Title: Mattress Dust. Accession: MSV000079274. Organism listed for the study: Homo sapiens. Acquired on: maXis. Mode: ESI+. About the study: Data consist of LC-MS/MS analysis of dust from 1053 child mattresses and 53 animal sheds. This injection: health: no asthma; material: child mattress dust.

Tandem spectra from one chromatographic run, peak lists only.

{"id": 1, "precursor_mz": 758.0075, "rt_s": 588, "productMz": [144.077, 133.086, 177.111, 166.088, 221.137, 377.210, 333.187, 188.101, 210.116, 265.164, 375.196, 289.160, 421.245, 499.366, 117.094, 311.289, 485.342, 178.112], "abundance": [10000, 9902, 8535, 6597, 5034, 4319, 4275, 4106, 3433, 2448, 2307, 2166, 1997, 1842, 1702, 1674, 1603, 1547]}

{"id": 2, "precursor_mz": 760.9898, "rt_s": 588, "productMz": [760.987, 144.077, 177.112, 133.086, 166.092, 333.186, 254.140, 210.114, 421.239, 289.161, 377.215, 757.993, 276.151, 399.282], "abundance": [10000, 1059, 989, 791, 678, 555, 432, 421, 410, 399, 397, 394, 319, 303]}

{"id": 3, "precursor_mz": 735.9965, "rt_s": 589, "productMz": [133.086, 177.112, 144.075, 166.089, 254.141, 333.189, 221.139, 377.218, 155.098, 232.128, 188.102, 313.307, 117.090, 289.161, 134.091, 378.216, 210.114, 146.095], "abundance": [10000, 8784, 6392, 5728, 4636, 4229, 4148, 3027, 2810, 2595, 2378, 1906, 1865, 1838, 1757, 1663, 1649, 1636]}

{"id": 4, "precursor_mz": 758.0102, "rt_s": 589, "productMz": [177.111, 133.085, 333.183, 745.406, 471.330, 144.079, 221.138, 595.323, 210.113, 188.101, 166.085, 397.249, 289.161], "abundance": [10000, 7427, 3416, 3015, 2883, 2815, 2771, 2727, 2705, 2683, 2573, 2527, 2461]}

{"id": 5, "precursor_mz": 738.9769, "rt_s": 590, "productMz": [738.975, 144.075, 377.215, 177.113, 166.091, 133.086, 333.190, 188.099, 421.238, 221.137, 375.198, 523.275, 702.394, 701.387, 507.276, 334.188, 657.360, 427.297], "abundance": [10000, 1076, 709, 638, 586, 425, 402, 323, 323, 288, 254, 221, 219, 216, 214, 211, 209, 206]}

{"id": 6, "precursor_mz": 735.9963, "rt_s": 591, "productMz": [177.112, 133.086, 144.076, 166.089, 188.104, 232.129, 377.216, 333.189, 210.115, 289.160, 322.241, 427.302, 507.277, 221.135, 124.082, 331.168, 276.159, 357.333], "abundance": [10000, 8003, 6724, 3694, 3350, 2661, 2598, 2352, 1885, 1859, 1774, 1749, 1749, 1687, 1602, 1576, 1552, 1428]}

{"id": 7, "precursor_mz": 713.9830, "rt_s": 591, "productMz": [177.113, 166.090, 144.077, 221.139, 133.087, 333.188, 377.215, 419.218, 311.294, 210.115, 188.103, 421.238, 117.091, 357.334, 334.190, 225.257, 701.389, 131.071], "abundance": [10000, 7212, 7153, 7002, 6714, 4155, 3010, 2917, 2303, 2280, 2084, 2037, 1991, 1979, 1864, 1713, 1643, 1597]}

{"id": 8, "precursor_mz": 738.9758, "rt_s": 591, "productMz": [738.978, 333.192, 736.528, 177.115, 188.104, 377.213, 133.085, 166.092, 735.513, 232.129, 144.075, 421.242, 334.197], "abundance": [10000, 1548, 1297, 957, 887, 724, 666, 600, 515, 472, 469, 449, 411]}

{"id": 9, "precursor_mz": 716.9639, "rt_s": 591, "productMz": [716.963, 144.077, 166.089, 133.086, 377.212, 177.111, 289.164, 188.104, 421.243, 333.188, 221.134, 311.292, 210.118, 463.245, 413.282, 331.172, 567.303, 232.126], "abundance": [10000, 778, 482, 392, 368, 354, 303, 296, 274, 242, 221, 211, 189, 185, 150, 146, 145, 142]}

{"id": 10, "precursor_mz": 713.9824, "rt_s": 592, "productMz": [133.086, 177.112, 144.076, 377.215, 166.090, 421.242, 221.138, 188.103, 134.091, 333.189, 232.124, 225.254, 357.332, 375.200, 313.304, 210.114, 322.243, 507.285], "abundance": [10000, 7324, 6738, 5093, 4363, 3281, 3137, 2803, 2123, 2006, 1946, 1938, 1829, 1737, 1636, 1627, 1376, 1317]}

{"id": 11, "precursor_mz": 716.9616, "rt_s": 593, "productMz": [716.961, 144.078, 188.101, 177.111, 166.090, 133.084, 333.187, 377.216, 199.093, 289.162, 421.243, 375.201, 713.953, 210.114], "abundance": [10000, 1186, 952, 765, 720, 636, 534, 468, 355, 339, 324, 285, 281, 278]}

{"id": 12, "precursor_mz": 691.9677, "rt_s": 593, "productMz": [133.086, 144.076, 177.112, 166.088, 188.101, 221.139, 421.239, 377.215, 210.115, 254.141, 117.090, 232.128, 146.095, 322.241, 333.187, 357.334, 265.167, 175.095], "abundance": [10000, 9189, 7720, 5835, 4424, 2861, 2698, 2603, 2454, 2245, 1688, 1688, 1621, 1525, 1472, 1443, 1175, 1056]}

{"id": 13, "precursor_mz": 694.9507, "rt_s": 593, "productMz": [694.948, 144.075, 177.112, 166.089, 133.085, 692.500, 377.212, 333.186, 188.102, 221.137, 691.502, 210.116, 485.350, 289.161, 421.243, 232.130, 334.193, 322.241], "abundance": [10000, 538, 452, 435, 400, 360, 355, 305, 233, 230, 220, 217, 176, 169, 166, 165, 142, 141]}

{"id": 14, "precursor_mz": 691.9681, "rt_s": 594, "productMz": [177.112, 133.085, 166.088, 144.076, 377.215, 333.185, 421.241, 188.102, 155.098, 221.137, 175.098, 499.357, 232.126, 254.142, 441.320, 210.114, 289.161, 375.198], "abundance": [10000, 9777, 7146, 6238, 5102, 3781, 3648, 2909, 2449, 2441, 2038, 1816, 1659, 1562, 1545, 1512, 1496, 1496]}

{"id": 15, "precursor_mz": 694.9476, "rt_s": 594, "productMz": [694.948, 133.085, 692.499, 177.111, 691.499, 377.212, 166.088, 333.187, 144.076, 221.138, 188.100, 657.356, 289.161, 427.304, 134.087, 481.247, 309.196, 385.253], "abundance": [10000, 902, 726, 719, 618, 459, 401, 368, 326, 243, 230, 226, 211, 199, 191, 186, 160, 158]}

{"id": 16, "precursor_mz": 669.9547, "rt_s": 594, "productMz": [177.111, 133.085, 166.089, 188.100, 144.077, 377.211, 221.139, 333.187, 421.236, 210.112, 254.142, 178.114, 309.186, 287.145, 289.158, 300.226, 427.302, 117.090], "abundance": [10000, 9780, 8667, 5303, 4707, 4504, 4426, 4309, 2654, 2622, 2389, 2334, 1710, 1702, 1639, 1545, 1467, 1359]}

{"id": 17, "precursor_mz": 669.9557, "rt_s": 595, "productMz": [177.112, 133.086, 144.076, 377.215, 166.090, 333.187, 210.114, 421.239, 188.101, 289.165, 221.141, 311.293, 155.098, 232.131, 309.189, 507.272, 178.118, 300.228], "abundance": [10000, 9961, 7100, 4468, 3979, 3513, 3137, 2852, 2507, 2290, 2078, 1934, 1753, 1665, 1659, 1335, 1298, 1248]}

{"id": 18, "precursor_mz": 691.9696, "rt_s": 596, "productMz": [177.111, 144.074, 221.138, 650.930, 133.086, 188.099, 650.419, 377.216, 210.118, 166.089, 254.146], "abundance": [10000, 8884, 5231, 4823, 4632, 4358, 4031, 3951, 3432, 3324, 3297]}

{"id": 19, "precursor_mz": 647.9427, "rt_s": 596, "productMz": [133.086, 177.112, 144.076, 377.213, 333.187, 166.088, 188.103, 221.139, 155.097, 199.121, 289.161, 117.091, 421.241, 232.127, 265.168, 413.290, 199.094, 375.192], "abundance": [10000, 6419, 4829, 3089, 2810, 2681, 2634, 2108, 1939, 1674, 1642, 1616, 1557, 1538, 1538, 1479, 1389, 1363]}

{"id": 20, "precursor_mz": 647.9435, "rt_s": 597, "productMz": [133.086, 177.112, 144.076, 166.088, 333.187, 377.215, 188.101, 221.138, 421.242, 289.160, 485.345, 199.122, 199.092, 232.130, 419.223, 102.067, 134.090, 481.263], "abundance": [10000, 9336, 7660, 6270, 4355, 3382, 2942, 2921, 2261, 2102, 1561, 1376, 1350, 1205, 1201, 1161, 1003, 963]}

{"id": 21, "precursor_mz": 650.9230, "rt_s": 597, "productMz": [650.923, 648.473, 144.077, 166.089, 177.111, 647.464, 377.214, 133.086, 188.103, 333.188, 421.237, 289.159, 399.268, 378.211, 427.302, 413.293, 221.139, 178.115], "abundance": [10000, 761, 561, 533, 518, 462, 454, 451, 367, 335, 221, 170, 157, 154, 151, 133, 126, 125]}

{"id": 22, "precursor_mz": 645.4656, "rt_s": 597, "productMz": [133.086, 177.111, 144.076, 188.103, 124.080, 166.090, 377.216, 421.239, 333.186, 102.067, 221.140, 131.071, 378.220, 199.095, 225.255, 179.124, 479.247, 289.161], "abundance": [10000, 7246, 5498, 4451, 2537, 2427, 2283, 1960, 1661, 1604, 1559, 1426, 1381, 1322, 1271, 1110, 1081, 1041]}

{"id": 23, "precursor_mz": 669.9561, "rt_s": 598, "productMz": [177.111, 133.085, 188.101, 283.262, 144.077, 421.250, 166.087, 221.146, 333.183, 628.405, 377.218], "abundance": [10000, 9624, 6406, 6406, 6191, 5972, 5298, 4189, 3730, 3647, 2837]}

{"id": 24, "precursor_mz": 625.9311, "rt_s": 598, "productMz": [133.087, 177.112, 144.075, 333.192, 377.216, 166.089, 188.104, 421.239, 441.317, 613.344, 289.165, 221.138, 569.318, 422.236, 232.133, 269.284, 457.310, 146.092], "abundance": [10000, 8818, 7827, 4575, 4424, 4163, 2590, 2546, 1875, 1821, 1750, 1528, 1437, 1415, 1393, 1333, 1306, 1290]}

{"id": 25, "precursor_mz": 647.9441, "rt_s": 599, "productMz": [133.087, 166.092, 144.076, 177.113, 377.212, 117.094, 210.117, 134.088, 124.081, 155.098, 222.138, 178.115, 188.100, 333.185, 221.139, 463.256, 300.227, 529.394], "abundance": [10000, 5931, 5502, 3557, 2147, 2052, 1891, 1677, 1634, 1613, 1592, 1528, 1517, 1399, 1250, 1239, 1218, 1154]}

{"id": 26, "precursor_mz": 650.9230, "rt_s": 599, "productMz": [650.921, 648.474, 647.467, 133.087, 377.217, 166.088, 177.113, 188.101, 144.076, 289.165, 647.922], "abundance": [10000, 6272, 5740, 1191, 1068, 1064, 779, 740, 503, 439, 415]}

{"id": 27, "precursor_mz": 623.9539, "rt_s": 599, "productMz": [133.086, 177.111, 144.077, 166.089, 377.214, 188.102, 221.138, 155.099, 421.241, 333.188, 232.127, 265.163, 613.336, 146.096, 131.069, 463.248, 471.332, 134.087], "abundance": [10000, 8599, 6479, 6157, 5020, 4626, 3142, 2052, 1974, 1927, 1429, 1429, 1295, 1182, 1162, 1131, 1095, 1090]}

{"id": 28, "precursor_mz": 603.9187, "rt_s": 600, "productMz": [177.112, 133.087, 144.076, 166.089, 377.215, 333.190, 421.238, 221.140, 102.068, 419.226, 178.116, 97.100, 188.104, 289.163, 471.330, 569.312, 117.091, 210.113], "abundance": [10000, 8306, 5312, 4316, 3545, 3379, 2514, 2259, 1791, 1791, 1455, 1344, 1303, 1277, 1272, 1251, 1180, 1155]}

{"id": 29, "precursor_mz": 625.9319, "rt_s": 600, "productMz": [177.112, 133.085, 144.076, 166.090, 283.262, 221.139, 377.214, 421.239, 613.348, 333.194, 188.102, 134.089, 422.248, 375.196, 471.321, 457.318, 419.233, 501.336], "abundance": [10000, 8247, 6274, 5918, 4490, 4351, 3872, 3003, 2208, 1940, 1915, 1615, 1510, 1501, 1470, 1412, 1274, 1274]}

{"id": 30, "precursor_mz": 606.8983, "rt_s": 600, "productMz": [606.898, 604.446, 603.443, 144.077, 177.113, 133.086, 377.215, 166.089, 333.188, 188.101, 221.139, 421.244, 378.214, 289.161, 102.067, 331.173], "abundance": [10000, 1007, 712, 632, 585, 433, 343, 278, 276, 204, 182, 152, 149, 140, 127, 112]}

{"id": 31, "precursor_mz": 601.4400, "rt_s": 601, "productMz": [133.086, 177.112, 144.077, 166.090, 377.213, 221.140, 333.191, 421.241, 188.104, 419.231, 485.340, 210.115, 124.081, 178.118, 309.187, 175.097, 102.067, 289.164], "abundance": [10000, 6943, 5815, 3564, 2830, 2329, 2313, 2260, 2075, 1782, 1678, 1648, 1465, 1460, 1460, 1316, 1276, 1088]}

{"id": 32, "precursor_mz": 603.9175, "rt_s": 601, "productMz": [133.086, 177.112, 166.089, 144.076, 377.214, 333.188, 188.101, 221.137, 421.242, 463.249, 413.286, 102.066, 175.096, 134.089, 569.314, 289.161, 375.198, 485.344], "abundance": [10000, 6269, 5281, 5228, 4046, 3423, 2427, 1956, 1856, 1497, 1335, 1289, 1238, 1113, 1092, 981, 945, 920]}

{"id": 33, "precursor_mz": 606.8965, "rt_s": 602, "productMz": [606.896, 604.445, 603.444, 177.111, 166.089, 144.076, 377.215, 133.085, 333.187, 421.237, 419.226, 188.100, 210.114, 221.135, 334.192, 463.248, 289.165, 525.274], "abundance": [10000, 4766, 2612, 792, 767, 671, 431, 405, 374, 306, 224, 201, 198, 188, 173, 155, 152, 143]}

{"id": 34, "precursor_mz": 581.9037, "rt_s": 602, "productMz": [133.085, 177.112, 166.087, 144.076, 199.130, 377.213, 188.102, 311.293, 221.138, 283.265, 421.243, 569.319, 333.189, 334.190, 289.161, 471.332, 378.215, 375.200], "abundance": [10000, 7388, 5864, 4639, 2788, 2603, 2446, 2435, 2112, 2112, 1945, 1702, 1541, 1373, 1344, 1299, 1293, 1212]}

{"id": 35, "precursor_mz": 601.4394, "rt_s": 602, "productMz": [133.086, 177.111, 144.075, 221.138, 166.089, 188.104, 333.184, 581.463, 377.215, 357.334, 178.112, 371.230, 441.315, 155.174, 457.304, 582.457, 265.164, 378.235], "abundance": [10000, 6821, 3066, 2063, 1865, 1681, 1558, 1453, 1373, 1176, 1170, 1121, 1071, 1041, 973, 948, 905, 905]}

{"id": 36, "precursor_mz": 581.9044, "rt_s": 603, "productMz": [133.086, 177.111, 144.076, 166.090, 333.187, 421.237, 377.217, 188.102, 283.261, 221.139, 457.314, 284.266, 311.295, 375.202, 471.329, 199.095, 199.133, 289.161], "abundance": [10000, 8086, 6235, 5254, 4441, 3142, 2771, 2661, 2261, 2250, 1704, 1461, 1461, 1385, 1362, 1333, 1328, 1270]}

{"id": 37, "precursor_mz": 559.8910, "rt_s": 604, "productMz": [133.086, 144.076, 177.111, 377.215, 333.189, 166.088, 421.244, 188.102, 289.160, 210.116, 134.090, 391.186, 525.286, 415.268, 419.222, 375.198, 175.094, 455.338], "abundance": [10000, 6731, 5490, 4713, 2968, 2754, 2681, 2423, 2281, 1894, 1596, 1585, 1512, 1405, 1399, 1388, 1286, 1186]}

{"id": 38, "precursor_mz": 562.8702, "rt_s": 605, "productMz": [562.869, 560.420, 559.417, 177.113, 144.076, 133.085, 333.184, 166.088, 377.214, 188.102, 525.282, 419.218, 421.238, 331.172, 221.137, 378.222, 485.348, 375.199], "abundance": [10000, 5676, 2646, 634, 615, 433, 352, 327, 271, 215, 201, 189, 189, 177, 174, 165, 152, 149]}

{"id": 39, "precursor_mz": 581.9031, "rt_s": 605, "productMz": [221.136, 133.085, 177.113, 166.088, 283.264, 144.078, 333.184, 155.102, 311.292, 188.101, 569.324, 421.233, 427.303], "abundance": [10000, 8779, 8408, 7729, 4944, 4885, 4688, 4033, 3977, 3721, 3267, 3010, 2983]}

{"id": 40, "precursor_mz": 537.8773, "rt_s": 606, "productMz": [133.086, 177.111, 166.088, 333.190, 144.077, 377.213, 421.241, 188.102, 221.136, 525.288, 419.226, 289.163, 375.194, 471.328, 443.314, 210.114, 378.223, 283.263], "abundance": [10000, 8701, 5449, 5249, 5190, 4917, 3838, 2905, 2512, 2205, 2057, 1735, 1478, 1478, 1382, 1376, 1337, 1317]}

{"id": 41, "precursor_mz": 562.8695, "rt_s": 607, "productMz": [560.419, 562.870, 559.416, 177.108, 133.088, 166.087, 377.213, 421.243], "abundance": [10000, 8629, 5278, 1581, 893, 837, 795, 602]}

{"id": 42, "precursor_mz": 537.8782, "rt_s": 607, "productMz": [133.086, 177.112, 144.076, 377.211, 166.090, 333.188, 525.286, 221.138, 421.243, 419.231, 507.272, 334.197, 188.101, 499.363, 155.095, 289.162, 265.166, 331.165], "abundance": [10000, 7607, 6914, 4937, 3650, 3557, 3040, 2800, 2690, 2515, 1959, 1719, 1581, 1460, 1377, 1377, 1359, 1349]}

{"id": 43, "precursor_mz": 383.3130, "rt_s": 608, "productMz": [383.312, 368.390, 338.378, 324.355, 350.374], "abundance": [10000, 1486, 565, 435, 407]}

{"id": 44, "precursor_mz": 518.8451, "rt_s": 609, "productMz": [518.845, 516.396, 515.394, 177.112, 133.086, 144.077, 471.329, 377.214, 166.089, 333.188, 516.334, 102.069, 175.099, 399.273, 481.268], "abundance": [10000, 9705, 2035, 1336, 1119, 842, 816, 733, 670, 636, 531, 494, 494, 457, 442]}

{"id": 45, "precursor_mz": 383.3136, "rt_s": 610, "productMz": [383.314, 368.386, 338.374], "abundance": [10000, 2330, 520]}

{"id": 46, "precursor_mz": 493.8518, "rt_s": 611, "productMz": [133.084, 377.217, 144.076, 333.186, 177.112, 481.264, 166.089, 378.220, 471.323, 419.221, 437.232, 331.174, 457.304, 455.333, 265.169, 421.242, 375.195, 441.320], "abundance": [10000, 7646, 6235, 6147, 5688, 4253, 3689, 3037, 3037, 1970, 1941, 1912, 1823, 1792, 1674, 1659, 1600, 1600]}

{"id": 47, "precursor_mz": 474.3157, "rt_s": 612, "productMz": [471.364, 474.314, 472.366, 133.085, 397.327, 377.213, 437.240, 166.090, 421.247, 333.187, 339.324, 340.320], "abundance": [10000, 9409, 7231, 2561, 1825, 1185, 1135, 967, 909, 851, 829, 793]}

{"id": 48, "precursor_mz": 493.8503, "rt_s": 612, "productMz": [133.087, 481.267, 333.188, 144.075, 166.092, 421.237, 177.113], "abundance": [10000, 9800, 7305, 6567, 6465, 6396, 6162]}

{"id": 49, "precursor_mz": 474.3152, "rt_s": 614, "productMz": [474.312, 471.364, 472.364, 133.085, 177.113, 339.323, 397.330, 377.217, 144.077, 333.186, 340.332], "abundance": [10000, 5928, 2976, 1840, 1392, 1083, 998, 853, 804, 696, 623]}

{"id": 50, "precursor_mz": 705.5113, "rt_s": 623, "productMz": [705.513], "abundance": [10000]}

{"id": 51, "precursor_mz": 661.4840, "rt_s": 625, "productMz": [661.486, 641.401], "abundance": [10000, 114]}

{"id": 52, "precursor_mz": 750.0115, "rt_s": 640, "productMz": [133.086, 166.088, 177.110, 144.077, 188.101, 221.136, 210.112, 421.233, 175.099, 134.089, 463.262, 253.292, 333.187, 331.164, 514.389, 377.213, 419.233, 457.311], "abundance": [10000, 9873, 8447, 6929, 6055, 5537, 4536, 3481, 3054, 2876, 2876, 2803, 2732, 2625, 2625, 2590, 2446, 2214]}

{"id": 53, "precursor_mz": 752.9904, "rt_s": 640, "productMz": [752.990, 133.085, 188.102, 166.089, 333.192, 144.077, 177.112, 421.239, 529.368, 254.143], "abundance": [10000, 1360, 1011, 993, 829, 627, 609, 502, 495, 447]}

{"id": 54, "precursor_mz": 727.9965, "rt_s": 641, "productMz": [133.085, 166.088, 177.112, 144.076, 188.104, 377.217, 421.241, 221.138, 265.163, 232.125, 243.117, 287.145, 178.115, 254.143, 378.218, 333.189, 701.382, 102.065], "abundance": [10000, 9341, 7246, 4844, 3545, 3525, 3425, 3403, 1743, 1682, 1631, 1631, 1600, 1581, 1550, 1530, 1439, 1338]}

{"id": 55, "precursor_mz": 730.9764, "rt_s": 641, "productMz": [730.974, 144.075, 166.089, 133.086, 177.112, 188.102, 377.211, 210.113, 421.238, 232.130, 485.338, 728.496, 254.142, 728.986], "abundance": [10000, 926, 924, 756, 643, 598, 483, 420, 408, 350, 262, 246, 223, 223]}

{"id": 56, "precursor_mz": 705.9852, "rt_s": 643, "productMz": [144.076, 133.086, 177.112, 188.102, 221.140, 377.213, 166.089, 421.237, 333.188, 457.312, 375.197, 254.144, 413.290, 419.221, 210.117, 314.238, 131.068, 331.174], "abundance": [10000, 9629, 6665, 5029, 4851, 4536, 4148, 3296, 3093, 2177, 1953, 1917, 1611, 1462, 1444, 1379, 1343, 1278]}

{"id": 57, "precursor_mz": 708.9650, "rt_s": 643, "productMz": [708.963, 166.087, 133.086, 144.076, 177.114, 377.210, 221.138, 210.116, 333.189, 199.094, 571.411, 421.240, 334.190, 188.105, 413.291, 657.366, 113.133, 499.346], "abundance": [10000, 1141, 1119, 1016, 763, 426, 397, 296, 296, 269, 260, 252, 234, 229, 226, 221, 219, 205]}

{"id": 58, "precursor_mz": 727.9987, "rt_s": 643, "productMz": [177.110, 133.085, 144.078, 210.117, 188.104, 377.208, 221.135, 421.246, 254.138], "abundance": [10000, 8120, 7153, 5781, 4246, 4131, 3589, 3562, 3247]}

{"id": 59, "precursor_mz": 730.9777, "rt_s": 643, "productMz": [730.976, 133.086, 177.110, 144.075, 166.089, 232.128, 221.138], "abundance": [10000, 1013, 1008, 820, 744, 546, 500]}

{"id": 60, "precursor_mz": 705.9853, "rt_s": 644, "productMz": [177.112, 144.075, 133.087, 377.213, 188.104, 166.089, 421.238, 333.187, 221.139, 465.265, 178.113, 254.143, 457.317, 393.205, 419.216, 232.129, 551.312, 513.389], "abundance": [10000, 9634, 9087, 8672, 6294, 4917, 4468, 3604, 3040, 2939, 2808, 2607, 2358, 2209, 2177, 2142, 2109, 2059]}

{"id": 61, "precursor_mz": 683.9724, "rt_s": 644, "productMz": [133.086, 177.112, 221.138, 144.077, 166.089, 210.114, 377.213, 188.101, 178.116, 333.185, 421.241, 155.098, 232.131, 276.155, 463.245, 336.254, 419.225, 253.285], "abundance": [10000, 8569, 4712, 4495, 4478, 3169, 2825, 2407, 2023, 1910, 1830, 1693, 1573, 1421, 1421, 1388, 1332, 1324]}

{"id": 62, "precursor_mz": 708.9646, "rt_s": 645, "productMz": [708.964, 144.075, 177.113, 133.085, 421.234, 210.117, 221.139, 377.215, 331.172, 701.401, 166.091], "abundance": [10000, 715, 700, 407, 375, 367, 350, 268, 250, 246, 242]}

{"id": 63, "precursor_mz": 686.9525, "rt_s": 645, "productMz": [686.950, 144.076, 166.089, 177.110, 133.085, 188.102, 377.210, 421.239, 221.139, 333.189, 657.367, 289.162, 378.215, 331.174, 419.226, 485.345, 376.197, 463.242], "abundance": [10000, 795, 621, 605, 541, 385, 349, 232, 225, 218, 166, 151, 150, 139, 128, 127, 121, 119]}

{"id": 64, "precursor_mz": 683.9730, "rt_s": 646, "productMz": [133.086, 177.111, 166.089, 144.076, 377.214, 333.188, 221.136, 188.103, 421.238, 479.243, 124.081, 232.128, 289.160, 117.091, 131.069, 155.099, 175.092, 341.338], "abundance": [10000, 9922, 6719, 6357, 4302, 3940, 3787, 3450, 3264, 2104, 1882, 1836, 1766, 1705, 1698, 1490, 1459, 1306]}

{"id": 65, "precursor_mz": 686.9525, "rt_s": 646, "productMz": [686.952, 144.077, 177.112, 133.085, 188.102, 377.214, 166.090, 421.240, 657.368, 437.245, 499.361, 221.137, 333.186, 683.970, 210.116, 399.274, 427.308, 232.129], "abundance": [10000, 866, 614, 582, 543, 523, 480, 255, 233, 228, 224, 205, 199, 176, 170, 167, 167, 160]}

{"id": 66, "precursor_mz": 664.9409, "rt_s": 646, "productMz": [664.938, 133.087, 177.112, 144.076, 166.089, 188.103, 377.212, 221.136, 375.199, 419.224, 289.160, 421.245, 210.114, 265.159, 657.373, 102.068, 658.383, 199.092], "abundance": [10000, 715, 552, 538, 435, 370, 302, 289, 259, 247, 240, 234, 208, 208, 193, 188, 174, 171]}

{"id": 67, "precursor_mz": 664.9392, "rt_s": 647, "productMz": [664.939, 133.086, 144.076, 188.102, 177.112, 166.090, 377.216, 421.240, 333.189, 210.122, 232.130, 613.338, 419.227, 657.374, 378.217, 507.268, 221.139, 331.170], "abundance": [10000, 859, 733, 519, 487, 412, 342, 309, 294, 198, 167, 165, 164, 160, 137, 122, 118, 113]}

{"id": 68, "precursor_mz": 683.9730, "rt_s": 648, "productMz": [177.113, 133.087, 377.214, 144.074, 166.088, 188.100, 642.427, 333.188, 375.203], "abundance": [10000, 8823, 8560, 7041, 6699, 4844, 4739, 4478, 2854]}

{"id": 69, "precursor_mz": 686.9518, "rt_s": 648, "productMz": [686.949, 177.110, 133.085, 642.424, 144.079, 188.103, 166.089, 643.430, 683.951], "abundance": [10000, 1313, 1235, 1169, 1054, 898, 831, 789, 717]}

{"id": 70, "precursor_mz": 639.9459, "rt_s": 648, "productMz": [177.112, 144.077, 133.086, 166.091, 377.215, 221.140, 188.102, 178.117, 333.189, 421.240, 199.124, 117.090, 613.338, 210.116, 155.100, 243.121, 102.067, 385.366], "abundance": [10000, 9204, 8408, 6621, 3577, 3208, 2971, 2764, 2479, 2394, 2261, 2195, 2139, 1713, 1665, 1589, 1580, 1448]}

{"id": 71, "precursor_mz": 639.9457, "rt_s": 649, "productMz": [133.086, 177.111, 144.076, 166.089, 377.214, 333.187, 221.137, 188.101, 421.240, 210.115, 134.085, 457.311, 265.163, 175.096, 463.251, 613.336, 131.068, 199.093], "abundance": [10000, 7246, 6699, 5020, 3018, 2620, 2607, 1958, 1927, 1866, 1702, 1615, 1586, 1338, 1282, 1208, 1100, 1091]}

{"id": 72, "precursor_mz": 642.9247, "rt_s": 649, "productMz": [642.924, 144.075, 177.112, 166.088, 133.086, 188.100, 333.189, 421.248, 377.213, 289.165, 499.358, 221.136, 210.114, 464.253, 419.223, 507.275, 611.321, 375.197], "abundance": [10000, 636, 424, 421, 362, 259, 250, 220, 176, 166, 162, 156, 143, 132, 130, 130, 127, 126]}

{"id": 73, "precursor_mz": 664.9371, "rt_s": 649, "productMz": [664.938, 166.087, 144.076, 177.113, 133.087, 378.214, 188.098, 377.213, 421.243, 117.089, 657.370], "abundance": [10000, 1301, 1070, 992, 716, 697, 694, 544, 481, 436, 395]}

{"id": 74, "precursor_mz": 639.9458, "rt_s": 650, "productMz": [133.085, 177.112, 144.075, 333.190, 421.241, 166.089, 188.102, 221.139, 377.213, 210.115, 419.220, 501.345, 613.345, 232.125, 102.067, 499.363, 443.288, 399.267], "abundance": [10000, 8804, 6465, 3135, 2937, 2871, 2720, 2350, 1816, 1719, 1560, 1475, 1323, 1224, 1185, 1185, 1093, 1080]}
